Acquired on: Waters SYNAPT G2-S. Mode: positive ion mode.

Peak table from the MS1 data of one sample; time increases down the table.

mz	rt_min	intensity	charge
100.075	2.25	7.8e2	-
246.023	2.25	7.6e2	-
376.055	2.25	7.4e2	-
283.110	2.25	7.2e2	-
134.027	2.25	7.1e2	-
223.144	2.25	6.9e2	-
251.113	2.25	6.5e2	-
459.093	2.25	5.7e2	-
152.057	2.27	2.3e3	-
122.024	2.27	1.7e3	-
233.092	2.27	1.6e3	-
133.064	2.27	1.4e3	-
419.132	2.27	1.2e3	-
110.035	2.27	1.1e3	-
298.201	2.27	1.0e3	-
487.062	2.27	9.4e2	-
116.107	2.27	9.3e2	-
206.117	2.27	8.4e2	-
121.039	2.27	7.2e2	-
105.070	2.27	7.2e2	-
250.143	2.27	6.7e2	-
190.086	2.27	6.7e2	-
210.109	2.27	6.6e2	-
127.061	2.27	6.5e2	-
230.101	2.27	6.3e2	-
191.126	2.27	6.2e2	-
135.030	2.27	6.2e2	-
131.086	2.27	5.7e2	-
210.074	2.27	5.7e2	-
163.087	2.27	5.7e2	-
265.153	2.27	5.6e2	-
168.081	2.27	5.1e2	-
285.112	2.27	4.7e2	-
120.044	2.29	1.3e3	-
187.180	2.29	1.2e3	-
224.128	2.29	1.1e3	-
151.086	2.29	1.0e3	-
471.089	2.29	8.3e2	-
149.096	2.29	8.2e2	-
141.066	2.29	7.8e2	-
